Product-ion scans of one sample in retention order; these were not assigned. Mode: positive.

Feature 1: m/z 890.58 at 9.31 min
[460.2194, 84]
[461.2248, 74]
[476.2118, 98]
[477.2137, 102]
[478.2221, 79]
[485.2337, 150]
[486.2386, 294]
[487.2469, 207]
[503.2433, 175]
[504.2480, 360]
[505.2520, 290]
[515.2430, 189]
[516.2477, 365]
[517.2517, 285]
[522.2641, 107]
[523.2680, 101]
[531.2399, 357]
[532.2433, 1000]
[533.2462, 934]
[534.2495, 192]
[542.2285, 78]
[543.2314, 76]
[549.2485, 136]
[550.2535, 306]
[551.2572, 268]
[552.2620, 79]
[559.2351, 154]
[560.2380, 532]
[561.2413, 529]
[562.2449, 114]
[591.2610, 78]
[592.2640, 286]
[593.2670, 299]
[594.2704, 82]
[610.2739, 96]
[611.2766, 130]

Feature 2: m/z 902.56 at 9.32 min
[69.0722, 42]
[451.2135, 55]
[465.2292, 137]
[466.2382, 79]
[477.2686, 55]
[491.2041, 180]
[492.2119, 156]
[493.2686, 144]
[494.2721, 55]
[501.2329, 124]
[502.2404, 51]
[503.2468, 1000]
[504.2561, 64]
[505.2264, 56]
[517.2277, 44]
[518.2321, 57]
[519.2411, 245]
[520.2476, 75]
[521.2585, 413]
[523.2375, 64]
[529.2250, 66]
[536.2462, 62]
[537.2523, 748]
[538.2592, 864]
[547.2352, 295]
[548.2463, 43]
[563.2297, 73]
[564.2376, 81]
[565.2463, 984]
[566.2517, 87]
[579.2609, 66]
[581.2778, 108]
[606.2490, 70]
[607.2569, 166]
[623.2536, 55]
[625.2668, 99]

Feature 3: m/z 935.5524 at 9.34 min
[69.0707, 134]
[253.1346, 193]
[267.1498, 143]
[477.2277, 143]
[491.2037, 537]
[492.2168, 299]
[493.2277, 320]
[501.2320, 406]
[503.2543, 371]
[505.2295, 183]
[517.2311, 151]
[518.2342, 152]
[519.2429, 658]
[520.2388, 117]
[521.2263, 155]
[534.2269, 104]
[535.2311, 167]
[536.2490, 231]
[537.2070, 238]
[547.2424, 181]
[550.2231, 146]
[551.2309, 379]
[552.2394, 194]
[563.2313, 312]
[564.2397, 205]
[565.2471, 1000]
[566.2511, 211]
[577.2421, 105]
[579.2287, 120]
[595.2608, 195]
[605.2405, 148]
[607.2422, 106]
[609.2340, 146]
[623.2535, 426]
[624.2524, 127]
[639.2455, 111]

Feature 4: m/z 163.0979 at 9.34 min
[54.0348, 933]
[55.0382, 14]
[56.0504, 23]
[68.0503, 26]
[72.9381, 27]
[80.0378, 37]
[80.0504, 17]
[81.0455, 706]
[82.0489, 12]
[82.0535, 40]
[83.0614, 30]
[90.9485, 14]
[95.0611, 124]
[96.0693, 13]
[97.0767, 51]
[98.0722, 24]
[107.0611, 19]
[108.0564, 15]
[109.0763, 13]
[110.0719, 17]
[112.9677, 15]
[113.9644, 117]
[119.0611, 17]
[120.0562, 28]
[121.0648, 64]
[121.0766, 70]
[122.0719, 1000]
[123.0807, 51]
[131.9748, 28]
[136.0874, 542]
[137.0916, 12]
[140.0824, 58]
[146.0716, 43]
[163.0984, 990]

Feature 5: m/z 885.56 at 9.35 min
[69.0697, 29]
[83.0860, 21]
[420.2307, 42]
[446.2483, 30]
[452.2206, 21]
[460.2255, 25]
[475.2091, 111]
[476.2202, 25]
[477.2220, 61]
[487.2088, 48]
[491.2040, 93]
[492.2562, 40]
[501.2283, 209]
[502.2375, 79]
[503.2440, 773]
[504.2489, 26]
[518.2302, 18]
[519.2400, 57]
[520.2469, 34]
[521.2606, 93]
[529.2232, 41]
[530.2307, 20]
[531.2393, 45]
[534.2260, 106]
[535.2770, 64]
[547.2341, 1000]
[548.2408, 146]
[549.2496, 166]
[551.2637, 17]
[563.2690, 32]
[564.2380, 23]
[575.2286, 18]
[579.2603, 294]
[589.2465, 37]
[606.2445, 36]
[607.2551, 338]

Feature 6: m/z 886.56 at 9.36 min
[69.0706, 29]
[420.2309, 31]
[459.2168, 68]
[460.2253, 19]
[475.2103, 102]
[477.2249, 47]
[484.2263, 28]
[485.2342, 231]
[486.2033, 50]
[487.2499, 23]
[492.2549, 28]
[500.2210, 18]
[501.2291, 28]
[502.2360, 42]
[503.2447, 381]
[504.2533, 29]
[513.2289, 49]
[514.2369, 20]
[515.2448, 317]
[521.2604, 114]
[531.2397, 1000]
[535.2286, 25]
[536.2415, 33]
[541.2238, 84]
[547.2340, 123]
[548.2410, 97]
[549.2501, 238]
[550.2581, 40]
[559.2343, 518]
[577.2449, 29]
[579.2609, 36]
[590.2523, 24]
[591.2606, 319]
[607.2560, 37]
[608.2625, 32]
[609.2711, 126]

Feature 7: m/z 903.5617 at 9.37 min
[69.0707, 97]
[451.2134, 70]
[465.2296, 112]
[466.2376, 117]
[477.2643, 59]
[491.2033, 238]
[492.2108, 215]
[493.2599, 144]
[494.2747, 87]
[501.2320, 155]
[502.2375, 111]
[503.2468, 938]
[504.2527, 243]
[505.2206, 67]
[518.2315, 74]
[519.2409, 292]
[520.2459, 161]
[521.2584, 400]
[522.2659, 76]
[523.2345, 74]
[536.2366, 68]
[537.2525, 758]
[538.2587, 1000]
[539.2624, 156]
[547.2352, 392]
[548.2409, 141]
[551.2280, 60]
[563.2271, 56]
[564.2352, 115]
[565.2462, 997]
[566.2496, 331]
[579.2626, 91]
[581.2809, 87]
[606.2497, 73]
[607.2567, 229]
[625.2667, 113]

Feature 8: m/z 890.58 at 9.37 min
[460.2202, 81]
[461.2254, 74]
[476.2104, 112]
[477.2173, 129]
[478.2254, 83]
[485.2339, 134]
[486.2394, 291]
[487.2466, 214]
[503.2447, 174]
[504.2485, 376]
[505.2523, 303]
[515.2430, 208]
[516.2482, 389]
[517.2521, 312]
[522.2643, 123]
[523.2687, 104]
[531.2407, 356]
[532.2437, 1000]
[533.2468, 951]
[534.2502, 204]
[542.2274, 95]
[543.2308, 87]
[549.2483, 143]
[550.2534, 292]
[551.2576, 275]
[552.2633, 89]
[559.2355, 147]
[560.2383, 515]
[561.2416, 536]
[562.2441, 119]
[591.2618, 97]
[592.2644, 304]
[593.2675, 334]
[594.2693, 77]
[610.2744, 130]
[611.2776, 137]

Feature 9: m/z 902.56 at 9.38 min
[69.0706, 87]
[463.2113, 82]
[465.2287, 82]
[475.2077, 75]
[477.2263, 71]
[491.2022, 338]
[492.2116, 242]
[493.2198, 64]
[493.2619, 64]
[499.2148, 91]
[501.2326, 263]
[502.2414, 82]
[503.2489, 681]
[505.2234, 113]
[517.2256, 125]
[518.2328, 133]
[519.2404, 509]
[520.2477, 103]
[521.2623, 234]
[529.2247, 159]
[530.2278, 72]
[535.2300, 74]
[536.2457, 107]
[537.2533, 459]
[538.2589, 436]
[547.2349, 292]
[550.2192, 66]
[551.2283, 75]
[563.2294, 177]
[564.2364, 176]
[565.2454, 1000]
[566.2504, 133]
[579.2635, 67]
[606.2485, 74]
[607.2567, 155]
[623.2515, 104]

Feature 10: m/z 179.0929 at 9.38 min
[56.0139, 621]
[56.0502, 31]
[58.0659, 24]
[68.0502, 64]
[69.0455, 16]
[70.0657, 27]
[82.0658, 13]
[95.0609, 278]
[96.0562, 37]
[97.0402, 355]
[97.0767, 51]
[105.0705, 15]
[109.0765, 26]
[110.0718, 96]
[111.0797, 13]
[111.0921, 29]
[112.0876, 49]
[120.0557, 46]
[121.0764, 30]
[122.0719, 33]
[124.0873, 34]
[134.9565, 13]
[136.0871, 129]
[137.0824, 1000]
[137.1077, 46]
[138.0664, 26]
[138.0861, 39]
[138.1026, 88]
[139.0981, 15]
[139.1104, 27]
[151.0985, 15]
[152.0821, 31]
[152.1183, 12]
[161.0818, 51]
[162.1024, 82]
[179.0932, 226]

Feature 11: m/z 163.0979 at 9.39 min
[54.0346, 923]
[55.0380, 11]
[68.0501, 23]
[72.9378, 41]
[80.0375, 44]
[80.0500, 18]
[81.0453, 624]
[82.0532, 39]
[83.0609, 25]
[90.9483, 10]
[94.0656, 11]
[95.0609, 121]
[97.0767, 56]
[98.0715, 10]
[105.0449, 20]
[107.0608, 27]
[108.0559, 17]
[110.0715, 21]
[112.9670, 21]
[113.9641, 200]
[120.0561, 21]
[121.0641, 74]
[121.0764, 55]
[122.0716, 1000]
[123.0802, 65]
[123.0920, 10]
[131.9744, 25]
[136.0871, 495]
[137.0908, 19]
[140.0822, 52]
[146.0713, 48]
[163.0979, 915]

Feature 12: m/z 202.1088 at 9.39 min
[65.9922, 15]
[68.0500, 19]
[79.0296, 46]
[92.0500, 12]
[93.0453, 62]
[95.0608, 23]
[102.0915, 12]
[107.0607, 17]
[108.0559, 13]
[119.0607, 25]
[120.0559, 161]
[121.0641, 37]
[134.0714, 42]
[159.0667, 12]
[160.0874, 12]
[161.0823, 1000]
[162.0876, 43]
[175.0979, 40]
[179.0930, 46]
[202.1089, 156]

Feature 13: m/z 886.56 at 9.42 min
[69.0705, 31]
[83.0861, 19]
[420.2307, 28]
[459.2162, 68]
[460.2258, 20]
[475.2094, 99]
[477.2256, 53]
[484.2263, 28]
[485.2337, 227]
[486.2035, 55]
[487.2507, 21]
[492.2534, 30]
[501.2282, 35]
[502.2364, 44]
[503.2443, 415]
[504.2533, 32]
[513.2293, 47]
[514.2368, 20]
[515.2444, 319]
[521.2593, 115]
[531.2393, 1000]
[534.2250, 21]
[535.2273, 27]
[536.2410, 34]
[541.2233, 87]
[547.2335, 144]
[548.2404, 102]
[549.2496, 246]
[550.2570, 40]
[559.2339, 511]
[577.2439, 24]
[579.2609, 40]
[591.2600, 312]
[607.2559, 44]
[608.2614, 35]
[609.2703, 118]

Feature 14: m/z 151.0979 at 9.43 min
[56.0503, 29]
[58.0660, 24]
[59.0613, 19]
[64.0331, 42]
[67.0298, 73]
[68.0331, 33]
[68.0502, 107]
[69.0454, 88]
[70.0657, 19]
[81.0453, 21]
[82.0658, 47]
[83.0610, 94]
[84.0561, 65]
[85.0767, 23]
[93.0454, 28]
[93.0704, 13]
[94.0656, 19]
[95.0609, 36]
[95.0861, 17]
[97.0764, 37]
[107.0608, 33]
[108.0560, 15]
[109.0766, 154]
[110.0717, 518]
[110.0833, 70]
[111.0552, 12]
[111.0795, 720]
[112.0830, 11]
[121.0760, 11]
[122.0715, 36]
[123.0920, 34]
[124.0872, 165]
[133.0763, 16]
[134.0714, 124]
[135.0918, 36]
[151.0978, 1000]

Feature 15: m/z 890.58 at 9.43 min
[460.2186, 79]
[461.2245, 76]
[476.2107, 103]
[477.2145, 108]
[478.2220, 74]
[485.2321, 141]
[486.2379, 300]
[487.2462, 211]
[503.2426, 169]
[504.2476, 365]
[505.2512, 340]
[515.2418, 196]
[516.2475, 353]
[517.2507, 295]
[522.2623, 126]
[523.2678, 96]
[531.2391, 353]
[532.2425, 1000]
[533.2454, 958]
[534.2487, 202]
[542.2256, 78]
[543.2307, 88]
[549.2468, 132]
[550.2523, 268]
[551.2563, 267]
[552.2592, 86]
[559.2345, 150]
[560.2373, 473]
[561.2402, 499]
[562.2437, 125]
[591.2599, 70]
[592.2632, 285]
[593.2665, 321]
[594.2692, 82]
[610.2717, 108]
[611.2766, 120]

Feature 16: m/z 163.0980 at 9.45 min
[54.0346, 824]
[56.0502, 16]
[68.0501, 33]
[72.9378, 53]
[80.0374, 49]
[80.0501, 16]
[81.0453, 569]
[82.0486, 13]
[82.0531, 32]
[83.0608, 28]
[93.0451, 16]
[95.0608, 130]
[96.0687, 9]
[97.0764, 49]
[107.0608, 19]
[107.0858, 28]
[109.0763, 14]
[110.0715, 22]
[112.9669, 23]
[113.9639, 167]
[119.0608, 16]
[120.0560, 37]
[121.0636, 88]
[121.0762, 72]
[121.1012, 17]
[122.0715, 895]
[123.0790, 65]
[131.9742, 29]
[136.0870, 511]
[137.0903, 15]
[140.0817, 47]
[146.0713, 48]
[163.0977, 1000]

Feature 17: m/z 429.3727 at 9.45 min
[55.0549, 12]
[57.0706, 182]
[69.0704, 57]
[71.0862, 173]
[81.0705, 64]
[83.0860, 19]
[85.1016, 96]
[95.0861, 84]
[97.1014, 31]
[109.1015, 51]
[123.1170, 11]
[135.0803, 13]
[135.1170, 12]
[137.0962, 18]
[139.0755, 33]
[149.0961, 133]
[159.1167, 41]
[163.1116, 169]
[164.0828, 56]
[165.0910, 1000]
[166.0938, 63]
[173.1329, 29]
[175.1118, 36]
[177.0912, 158]
[177.1275, 19]
[179.1068, 15]
[187.1115, 14]
[187.1481, 13]
[189.1271, 18]
[191.1065, 152]
[201.1273, 35]
[205.1221, 144]
[219.1382, 59]
[311.2940, 59]
[400.1664, 14]
[415.1910, 12]

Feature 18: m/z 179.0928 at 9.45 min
[56.0138, 478]
[56.0500, 24]
[68.0501, 79]
[69.0451, 31]
[70.0658, 41]
[83.0607, 37]
[85.0762, 23]
[95.0608, 313]
[96.0558, 52]
[96.0809, 28]
[97.0401, 260]
[97.0765, 79]
[98.0714, 24]
[105.0700, 24]
[109.0765, 47]
[110.0715, 133]
[111.0793, 34]
[111.0919, 53]
[112.0872, 62]
[120.0560, 54]
[121.0759, 53]
[122.0713, 47]
[134.9561, 27]
[135.0916, 21]
[136.0870, 209]
[137.0822, 1000]
[137.1056, 62]
[138.0659, 25]
[138.0867, 25]
[138.1025, 150]
[139.0978, 30]
[151.0975, 30]
[152.1181, 25]
[161.0816, 75]
[162.1024, 117]
[179.0931, 185]

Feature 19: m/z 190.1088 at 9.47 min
[63.9659, 296]
[66.0344, 200]
[67.0297, 193]
[68.0501, 79]
[80.0500, 324]
[81.0452, 94]
[83.0609, 42]
[95.0607, 114]
[95.0861, 139]
[105.0703, 86]
[107.0607, 575]
[107.0858, 92]
[108.0562, 227]
[109.0760, 159]
[110.0715, 148]
[111.0794, 106]
[119.0859, 116]
[120.0557, 42]
[121.0762, 79]
[121.1014, 112]
[122.0714, 229]
[124.0872, 120]
[125.9802, 71]
[132.0558, 74]
[133.1011, 161]
[134.0711, 42]
[147.0668, 117]
[148.0868, 873]
[148.9961, 42]
[149.0820, 1000]
[150.0904, 438]
[150.1024, 74]
[163.0978, 288]
[167.0063, 151]
[173.0822, 222]
[190.1077, 732]

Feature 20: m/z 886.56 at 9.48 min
[69.0706, 39]
[83.0859, 22]
[452.2216, 24]
[459.2155, 62]
[475.2106, 120]
[477.2232, 47]
[484.2251, 30]
[485.2333, 234]
[486.2019, 52]
[487.2497, 27]
[491.2043, 22]
[492.2550, 28]
[499.2126, 22]
[501.2277, 44]
[502.2357, 50]
[503.2442, 438]
[504.2461, 32]
[513.2276, 52]
[515.2442, 332]
[521.2589, 136]
[531.2391, 1000]
[534.2255, 23]
[535.2246, 28]
[536.2405, 34]
[541.2237, 93]
[547.2335, 197]
[548.2405, 126]
[549.2495, 266]
[550.2574, 42]
[559.2338, 542]
[577.2451, 28]
[579.2603, 54]
[591.2601, 326]
[607.2545, 70]
[608.2603, 37]
[609.2705, 127]

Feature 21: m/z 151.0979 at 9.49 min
[56.0502, 34]
[58.0659, 25]
[59.0610, 19]
[67.0297, 81]
[68.0331, 28]
[68.0501, 109]
[69.0454, 92]
[70.0659, 19]
[80.0500, 11]
[81.0452, 23]
[82.0657, 52]
[83.0609, 87]
[84.0561, 68]
[85.0766, 22]
[93.0452, 35]
[94.0654, 19]
[95.0607, 47]
[96.0812, 12]
[97.0764, 40]
[98.0717, 11]
[107.0608, 31]
[108.0559, 21]
[108.0811, 13]
[109.0764, 162]
[110.0716, 500]
[111.0554, 11]
[111.0794, 796]
[112.0828, 11]
[122.0714, 36]
[123.0668, 11]
[123.0917, 38]
[124.0871, 168]
[133.0757, 24]
[134.0713, 117]
[135.0917, 37]
[151.0977, 1000]

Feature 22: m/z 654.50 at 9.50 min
[57.0704, 8]
[58.0660, 9]
[66.0104, 26]
[81.0704, 15]
[83.0862, 8]
[89.0602, 62]
[95.0861, 9]
[105.0701, 9]
[107.0858, 9]
[119.0860, 8]
[121.1010, 11]
[133.0861, 12]
[133.1018, 10]
[162.0487, 8]
[311.2944, 387]
[312.2990, 32]
[328.7341, 8]
[369.2265, 29]
[654.4996, 1000]

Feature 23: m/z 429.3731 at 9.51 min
[55.0548, 19]
[57.0706, 198]
[69.0705, 44]
[71.0861, 162]
[81.0704, 67]
[83.0861, 32]
[85.1017, 74]
[95.0859, 65]
[97.1015, 26]
[109.1014, 39]
[121.1012, 14]
[135.0805, 23]
[137.0959, 28]
[139.0753, 20]
[149.0961, 112]
[159.1170, 25]
[163.1117, 160]
[164.0836, 29]
[165.0910, 1000]
[166.0942, 48]
[173.0968, 14]
[173.1323, 24]
[175.1118, 53]
[177.0910, 145]
[177.1268, 26]
[179.1070, 22]
[187.1117, 35]
[187.1481, 14]
[189.1279, 25]
[191.1066, 148]
[201.1276, 34]
[205.1223, 134]
[215.1434, 23]
[219.1379, 64]
[233.1549, 20]
[247.1694, 15]

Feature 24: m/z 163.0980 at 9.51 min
[54.0346, 827]
[56.0502, 21]
[68.0500, 33]
[71.9408, 15]
[72.9377, 49]
[80.0375, 42]
[80.0499, 16]
[81.0452, 628]
[82.0486, 13]
[82.0532, 29]
[83.0610, 21]
[90.9483, 17]
[95.0608, 112]
[97.0764, 47]
[98.0716, 20]
[107.0607, 24]
[107.0859, 20]
[109.0764, 16]
[110.0715, 19]
[112.9672, 26]
[113.9639, 205]
[120.0559, 26]
[121.0641, 74]
[121.0762, 63]
[122.0715, 941]
[123.0669, 10]
[123.0800, 71]
[123.0924, 16]
[131.9743, 33]
[135.0668, 15]
[136.0869, 517]
[137.0907, 21]
[140.0816, 43]
[146.0714, 43]
[163.0977, 1000]

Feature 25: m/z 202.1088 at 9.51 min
[68.0499, 22]
[79.0295, 37]
[93.0451, 50]
[95.0609, 28]
[96.0446, 13]
[102.0916, 21]
[107.0608, 15]
[119.0607, 32]
[120.0558, 145]
[121.0638, 40]
[134.0714, 47]
[161.0821, 1000]
[162.0880, 41]
[175.0978, 26]
[179.0925, 51]
[202.1086, 142]

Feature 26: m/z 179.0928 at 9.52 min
[56.0138, 481]
[56.0501, 39]
[58.0658, 14]
[68.0501, 74]
[69.0453, 32]
[70.0657, 29]
[83.0608, 30]
[95.0608, 266]
[96.0561, 53]
[97.0400, 296]
[97.0763, 69]
[105.0699, 27]
[109.0760, 43]
[110.0717, 130]
[111.0794, 30]
[111.0919, 65]
[112.0873, 67]
[119.0607, 22]
[120.0557, 56]
[121.0765, 56]
[122.0718, 41]
[124.0870, 35]
[134.9561, 25]
[136.0870, 194]
[137.0822, 1000]
[137.1070, 54]
[138.0864, 30]
[138.1022, 125]
[139.0976, 25]
[139.1100, 24]
[150.9507, 21]
[151.0981, 14]
[161.0820, 63]
[161.1323, 22]
[162.1022, 105]
[179.0930, 215]

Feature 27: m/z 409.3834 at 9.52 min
[55.0549, 111]
[57.0707, 113]
[67.0549, 88]
[69.0705, 264]
[79.0548, 53]
[81.0704, 889]
[83.0860, 465]
[93.0703, 121]
[95.0860, 1000]
[97.1017, 102]
[105.0701, 94]
[107.0493, 46]
[107.0859, 214]
[109.1015, 426]
[111.1168, 49]
[119.0857, 76]
[121.1014, 259]
[123.1171, 287]
[133.1014, 120]
[135.1169, 236]
[137.1326, 774]
[145.1012, 50]
[147.1171, 124]
[149.1326, 203]
[161.1323, 104]
[163.1481, 103]
[173.1324, 60]
[175.1478, 88]
[177.1636, 64]
[187.1478, 52]
[189.1638, 93]
[191.1798, 57]
[203.1794, 68]
[215.1794, 92]
[217.1948, 49]
[229.1943, 62]

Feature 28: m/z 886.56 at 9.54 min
[63.9638, 24]
[69.0705, 38]
[420.2303, 23]
[452.2192, 20]
[459.2159, 65]
[475.2101, 107]
[476.2187, 20]
[477.2240, 42]
[484.2265, 30]
[485.2338, 221]
[486.2025, 52]
[487.2495, 20]
[492.2550, 23]
[500.2201, 21]
[501.2295, 21]
[502.2367, 41]
[503.2443, 345]
[504.2565, 24]
[513.2285, 53]
[515.2443, 323]
[521.2599, 118]
[531.2393, 1000]
[535.2297, 26]
[536.2422, 32]
[541.2227, 76]
[547.2337, 97]
[548.2399, 89]
[549.2497, 242]
[550.2579, 41]
[559.2340, 523]
[577.2438, 24]
[579.2595, 28]
[591.2603, 316]
[607.2564, 28]
[608.2628, 30]
[609.2704, 120]

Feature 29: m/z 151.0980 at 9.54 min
[56.0502, 29]
[58.0658, 22]
[59.0611, 24]
[67.0297, 75]
[68.0330, 30]
[68.0501, 89]
[69.0453, 84]
[70.0658, 17]
[81.0452, 22]
[81.0704, 11]
[82.0656, 41]
[83.0608, 86]
[84.0561, 60]
[85.0764, 21]
[93.0450, 26]
[94.0655, 16]
[95.0607, 36]
[95.0859, 21]
[97.0764, 35]
[98.0718, 10]
[107.0604, 29]
[108.0561, 20]
[108.0810, 12]
[109.0764, 143]
[109.1014, 11]
[110.0716, 478]
[110.0833, 60]
[111.0793, 809]
[112.0827, 19]
[122.0713, 34]
[123.0918, 38]
[124.0871, 163]
[133.0762, 22]
[134.0712, 122]
[135.0918, 39]
[151.0976, 1000]

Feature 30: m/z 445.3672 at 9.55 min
[55.0549, 370]
[57.0706, 945]
[67.0547, 169]
[69.0705, 842]
[71.0861, 554]
[81.0704, 542]
[83.0860, 657]
[85.1017, 311]
[93.0703, 248]
[95.0859, 551]
[97.1014, 566]
[107.0858, 307]
[109.1013, 278]
[111.0808, 123]
[111.1169, 259]
[121.1014, 199]
[123.1170, 172]
[135.0805, 138]
[135.1165, 204]
[137.0597, 667]
[139.0753, 1000]
[149.1323, 158]
[151.0753, 431]
[163.1482, 126]
[165.0544, 224]
[165.0908, 421]
[175.1112, 163]
[177.0913, 196]
[179.1067, 133]
[181.0864, 110]
[189.1276, 104]
[193.1224, 107]
[203.1068, 112]
[207.1379, 110]
[221.1535, 95]
[417.3721, 240]

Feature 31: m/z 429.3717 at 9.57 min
[57.0705, 186]
[69.0704, 41]
[71.0860, 136]
[81.0702, 55]
[83.0859, 29]
[85.1015, 85]
[95.0859, 50]
[109.1014, 31]
[135.0803, 15]
[137.0959, 27]
[139.0750, 18]
[149.0960, 107]
[159.1167, 21]
[163.1114, 160]
[164.0831, 57]
[165.0908, 1000]
[166.0943, 42]
[173.1323, 22]
[175.1118, 53]
[177.0908, 149]
[177.1264, 29]
[187.1118, 31]
[189.1272, 22]
[191.1064, 124]
[201.1272, 41]
[205.1220, 135]
[206.1255, 19]
[219.1379, 53]
[233.1530, 23]

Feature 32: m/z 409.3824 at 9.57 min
[55.0550, 33]
[57.0706, 82]
[67.0548, 85]
[69.0705, 146]
[81.0704, 701]
[83.0861, 87]
[93.0704, 92]
[95.0860, 1000]
[97.1015, 26]
[105.0703, 65]
[107.0859, 212]
[109.1015, 423]
[119.0855, 109]
[121.1011, 204]
[123.1171, 329]
[133.1013, 90]
[135.1170, 260]
[137.1325, 851]
[138.1362, 31]
[147.1171, 107]
[149.1325, 212]
[159.1165, 32]
[161.1326, 92]
[163.1478, 136]
[175.1479, 111]
[177.1639, 36]
[187.1481, 26]
[189.1637, 76]
[191.1796, 56]
[201.1633, 26]
[203.1791, 84]
[215.1795, 76]
[217.1953, 26]
[229.1957, 76]
[257.2268, 54]
[409.3823, 35]

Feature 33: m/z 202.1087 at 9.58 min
[62.0608, 13]
[67.0298, 13]
[68.0501, 31]
[79.0296, 54]
[93.0451, 59]
[95.0608, 27]
[95.0861, 14]
[96.0449, 17]
[102.0918, 28]
[107.0608, 21]
[108.0561, 13]
[119.0607, 27]
[120.0559, 187]
[121.0639, 55]
[122.0718, 11]
[133.1017, 15]
[134.0714, 43]
[136.0872, 14]
[145.1012, 17]
[147.1169, 18]
[159.1164, 10]
[160.0872, 19]
[161.0822, 1000]
[162.0891, 58]
[175.0979, 40]
[179.0927, 60]
[202.1088, 187]

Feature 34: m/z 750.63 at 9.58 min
[81.0703, 7]
[85.0767, 7]
[95.0862, 8]
[465.3557, 17]
[750.6321, 1000]

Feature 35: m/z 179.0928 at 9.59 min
[56.0138, 438]
[56.0502, 15]
[68.0501, 73]
[69.0453, 15]
[70.0657, 33]
[83.0609, 32]
[95.0608, 315]
[96.0560, 41]
[97.0400, 259]
[97.0765, 64]
[98.0717, 15]
[105.0704, 25]
[109.0764, 43]
[110.0717, 101]
[111.0795, 27]
[111.0916, 56]
[112.0870, 51]
[120.0559, 49]
[121.0763, 41]
[122.0714, 40]
[124.0871, 15]
[134.9563, 28]
[135.0920, 15]
[136.0870, 187]
[137.0822, 1000]
[137.1057, 62]
[138.1025, 144]
[139.0979, 15]
[139.1106, 31]
[150.9511, 13]
[151.0981, 24]
[152.1183, 15]
[157.0062, 24]
[161.0822, 62]
[162.1022, 91]
[179.0929, 186]

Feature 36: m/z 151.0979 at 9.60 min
[56.0502, 28]
[58.0659, 23]
[59.0610, 23]
[67.0297, 76]
[68.0331, 41]
[68.0501, 98]
[69.0453, 91]
[70.0658, 16]
[81.0452, 25]
[82.0656, 47]
[83.0609, 75]
[84.0561, 66]
[85.0766, 20]
[93.0451, 31]
[93.0705, 11]
[94.0653, 21]
[95.0607, 34]
[95.0859, 13]
[96.0812, 12]
[97.0763, 30]
[98.0717, 15]
[107.0604, 28]
[108.0563, 28]
[109.0765, 146]
[110.0716, 488]
[110.0834, 66]
[110.0968, 12]
[111.0794, 759]
[112.0829, 18]
[122.0715, 33]
[123.0919, 43]
[124.0870, 171]
[133.0760, 17]
[134.0713, 119]
[135.0919, 40]
[151.0976, 1000]

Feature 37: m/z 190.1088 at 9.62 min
[66.0345, 203]
[67.0296, 219]
[68.0502, 36]
[80.0500, 276]
[81.0452, 130]
[81.0703, 41]
[83.0609, 86]
[95.0608, 33]
[95.0857, 92]
[107.0607, 595]
[107.0856, 36]
[108.0562, 172]
[108.0628, 35]
[109.0762, 87]
[110.0717, 108]
[111.0794, 109]
[121.0763, 37]
[122.0715, 215]
[123.0667, 38]
[124.0872, 96]
[132.0557, 41]
[133.1010, 94]
[134.0716, 78]
[136.0868, 97]
[146.0708, 35]
[147.0662, 92]
[148.0868, 808]
[148.9961, 34]
[149.0820, 1000]
[150.0902, 406]
[150.1017, 53]
[162.1024, 33]
[163.0977, 224]
[167.0062, 128]
[173.0817, 199]
[190.1080, 718]

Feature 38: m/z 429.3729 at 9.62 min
[57.0706, 183]
[67.0547, 19]
[69.0705, 45]
[71.0861, 148]
[81.0704, 31]
[83.0861, 31]
[85.1015, 67]
[95.0860, 55]
[97.1014, 19]
[109.1016, 40]
[123.1170, 16]
[135.0802, 20]
[137.0960, 22]
[139.0756, 19]
[149.0960, 98]
[159.1166, 27]
[163.1116, 159]
[164.0831, 94]
[165.0910, 1000]
[166.0946, 35]
[173.0953, 17]
[173.1325, 18]
[175.1117, 71]
[177.0910, 135]
[177.1267, 29]
[179.1065, 22]
[187.1116, 34]
[189.1275, 25]
[191.1065, 131]
[201.1268, 34]
[205.1221, 130]
[215.1436, 17]
[219.1377, 51]
[233.1527, 18]
[247.1682, 16]

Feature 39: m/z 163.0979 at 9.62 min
[54.0346, 838]
[56.0501, 29]
[68.0502, 21]
[72.9377, 55]
[80.0375, 39]
[80.0502, 9]
[81.0452, 625]
[82.0485, 14]
[82.0531, 29]
[83.0610, 16]
[90.9482, 20]
[95.0607, 122]
[97.0763, 46]
[98.0716, 15]
[105.0450, 18]
[107.0608, 19]
[107.0858, 21]
[110.0715, 20]
[112.9671, 27]
[113.9639, 210]
[117.0337, 24]
[120.0560, 33]
[121.0641, 80]
[121.0762, 62]
[122.0715, 947]
[123.0668, 12]
[123.0804, 50]
[131.9744, 40]
[135.0441, 68]
[136.0869, 502]
[137.0903, 18]
[140.0819, 46]
[145.0284, 36]
[146.0710, 45]
[163.0978, 1000]

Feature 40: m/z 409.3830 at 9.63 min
[55.0549, 51]
[57.0706, 70]
[67.0549, 94]
[69.0704, 163]
[81.0704, 668]
[83.0860, 89]
[93.0703, 117]
[95.0859, 1000]
[97.1012, 66]
[105.0701, 79]
[107.0858, 199]
[109.1014, 579]
[111.1168, 49]
[119.0855, 89]
[121.1013, 277]
[123.1169, 354]
[133.1013, 99]
[135.1168, 288]
[137.1324, 741]
[147.1169, 86]
[149.1324, 214]
[151.1483, 42]
[161.1322, 93]
[163.1479, 164]
[175.1484, 87]
[177.1636, 47]
[189.1638, 85]
[191.1791, 79]
[201.1640, 41]
[203.1792, 82]
[215.1796, 75]
[217.1946, 43]
[219.2107, 53]
[229.1951, 84]
[257.2252, 52]
[409.3817, 43]

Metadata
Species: Euphorbiaceae
Instrument: Q-Exactive Plus
Preparation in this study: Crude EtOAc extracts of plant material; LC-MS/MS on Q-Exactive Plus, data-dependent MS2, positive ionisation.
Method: Q-Exactive Plus, ddMS2, positive mode
Material: plant crude extract
Extract: ethyl acetate
Setting: New Caledonia
Study: New Caledonian Euphorbiaceae part2
